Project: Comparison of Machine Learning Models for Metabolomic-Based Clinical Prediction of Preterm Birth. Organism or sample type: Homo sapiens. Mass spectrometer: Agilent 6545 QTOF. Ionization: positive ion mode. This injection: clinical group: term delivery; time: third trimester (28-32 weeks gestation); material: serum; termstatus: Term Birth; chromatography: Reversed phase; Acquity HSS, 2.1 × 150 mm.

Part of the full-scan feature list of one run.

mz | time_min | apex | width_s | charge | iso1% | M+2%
90.976 | 3.85 | 4.5e2 | 38 | - | - | -
97.968 | 3.85 | 3.5e2 | 2 | - | - | -
177.052 | 3.85 | 3.4e2 | 2 | - | - | -
182.034 | 3.85 | 5.2e2 | 4 | - | - | -
291.131 | 3.85 | 4.7e2 | 2 | - | - | -
361.172 | 3.85 | 4.4e2 | 3 | - | - | -
160.052 | 3.85 | 4.2e2 | 3 | - | - | -
197.078 | 3.86 | 1.3e3 | 5 | - | - | -
188.070 | 3.86 | 1.1e3 | 3 | - | - | -
483.256 | 3.86 | 1.2e3 | 10 | - | - | -
505.300 | 3.87 | 8.0e2 | 11 | - | - | -
212.098 | 3.87 | 4.5e2 | 5 | - | - | -
225.073 | 3.87 | 8.9e2 | 3 | - | - | -
142.976 | 3.87 | 5.6e2 | 53 | - | - | -
270.130 | 3.87 | 5.5e2 | 4 | - | - | -
524.283 | 3.88 | 3.7e2 | 2 | - | - | -
299.146 | 3.88 | 7.5e2 | 5 | - | - | -
101.949 | 3.89 | 7.8e2 | 140 | - | - | -
171.100 | 3.89 | 3.6e2 | 2 | - | - | -
250.084 | 3.90 | 7.6e2 | 5 | - | - | -
138.091 | 3.90 | 6.6e2 | 5 | - | - | -
224.163 | 3.90 | 4.5e2 | 6 | - | - | -
242.175 | 3.90 | 1.3e3 | 4 | - | - | -
193.047 | 3.90 | 1.2e3 | 3 | - | - | -
90.091 | 3.90 | 5.9e2 | 6 | - | - | -
253.155 | 3.91 | 1.2e3 | 3 | - | - | -
171.065 | 3.91 | 4.4e2 | 4 | - | - | -
263.137 | 3.91 | 3.6e2 | 8 | - | - | -
181.084 | 3.91 | 2.1e3 | 4 | - | - | -
330.178 | 3.92 | 6.0e2 | 4 | - | - | -
91.006 | 3.92 | 5.6e2 | 40 | - | - | -
258.206 | 3.92 | 5.3e2 | 3 | - | - | -
194.079 | 3.92 | 3.5e2 | 3 | - | - | -
252.084 | 3.92 | 3.9e2 | 2 | - | - | -
208.095 | 3.93 | 1.2e3 | 3 | - | - | -
183.100 | 3.93 | 1.0e3 | 8 | - | - | -
233.126 | 3.93 | 8.2e2 | 5 | - | - | -
179.127 | 3.93 | 4.2e2 | 3 | - | - | -
63.003 | 3.93 | 3.8e2 | 7 | - | - | -
374.204 | 3.93 | 1.6e3 | 4 | 1 | 21 | -
214.008 | 3.94 | 1.8e3 | 3 | - | - | -
144.102 | 3.94 | 1.8e3 | 4 | - | - | -
147.042 | 3.94 | 8.9e2 | 3 | - | - | -
213.072 | 3.94 | 7.7e2 | 3 | - | - | -
338.193 | 3.94 | 7.4e2 | 3 | - | - | -
88.039 | 3.94 | 6.8e2 | 3 | - | - | -
521.295 | 3.94 | 4.9e2 | 9 | - | - | -
122.096 | 3.94 | 1.9e3 | 7 | - | - | -
125.107 | 3.94 | 6.9e2 | 4 | - | - | -
245.127 | 3.94 | 5.9e2 | 1 | - | - | -
191.029 | 3.94 | 4.1e2 | 3 | - | - | -
178.084 | 3.95 | 7.8e2 | 3 | - | - | -
344.227 | 3.95 | 7.7e2 | 3 | - | - | -
194.117 | 3.95 | 6.4e2 | 6 | - | - | -
192.104 | 3.95 | 5.4e2 | 5 | - | - | -
398.204 | 3.95 | 3.8e2 | 4 | - | - | -
239.125 | 3.96 | 1.8e3 | 3 | - | - | -
182.115 | 3.96 | 8.8e2 | 2 | - | - | -
176.068 | 3.96 | 6.9e2 | 4 | - | - | -
256.116 | 3.96 | 6.0e2 | 3 | - | - | -
122.058 | 3.96 | 1.6e3 | 4 | - | - | -
131.001 | 3.96 | 4.0e2 | 9 | - | - | -
124.076 | 3.97 | 6.3e2 | 3 | - | - | -
207.073 | 3.97 | 5.0e2 | 3 | - | - | -
303.131 | 3.97 | 4.3e2 | 2 | - | - | -
345.177 | 3.97 | 4.0e2 | 3 | - | - | -
185.079 | 3.97 | 4.0e2 | 5 | - | - | -
404.214 | 3.97 | 1.4e3 | 7 | 1 | 25 | -
192.063 | 3.97 | 1.0e3 | 4 | - | - | -
202.048 | 3.97 | 7.4e2 | 4 | - | - | -
255.170 | 3.97 | 4.9e2 | 3 | - | - | -
170.081 | 3.97 | 3.5e2 | 2 | - | - | -
589.319 | 3.98 | 1.1e3 | 20 | 1 | 36 | -
263.074 | 3.98 | 5.9e2 | 3 | - | - | -
515.283 | 3.98 | 2.0e3 | 7 | 1 | 23 | -
499.251 | 3.98 | 6.8e2 | 4 | - | - | -
291.167 | 3.99 | 1.9e3 | 3 | - | - | -
104.008 | 3.99 | 4.2e2 | 33 | - | - | -
183.063 | 3.99 | 7.9e2 | 4 | - | - | -
654.345 | 3.99 | 4.9e2 | 5 | - | - | -
386.204 | 4.00 | 8.6e2 | 14 | - | - | -
559.308 | 4.00 | 6.0e2 | 10 | - | - | -
764.430 | 4.00 | 5.0e2 | 4 | - | - | -
529.295 | 4.00 | 4.7e2 | 6 | - | - | -
427.230 | 4.00 | 4.0e2 | 2 | - | - | -
89.008 | 4.00 | 3.9e2 | 20 | - | - | -
210.044 | 4.01 | 3.8e2 | 3 | - | - | -
151.073 | 4.01 | 1.2e3 | 4 | - | - | -
388.219 | 4.01 | 9.0e2 | 3 | - | - | -
542.299 | 4.01 | 7.0e2 | 22 | - | - | -
215.023 | 4.01 | 3.5e2 | 5 | - | - | -
728.382 | 4.02 | 4.5e2 | 4 | - | - | -
69.515 | 4.02 | 3.5e2 | 6 | - | - | -
839.450 | 4.02 | 3.4e2 | 3 | - | - | -
180.100 | 4.02 | 1.1e3 | 7 | - | - | -
255.120 | 4.02 | 7.2e2 | 12 | - | - | -
224.096 | 4.02 | 4.0e2 | 6 | - | - | -
237.004 | 4.02 | 3.9e2 | 3 | - | - | -
363.161 | 4.03 | 1.1e3 | 3 | - | - | -
390.248 | 4.03 | 1.0e3 | 5 | - | - | -
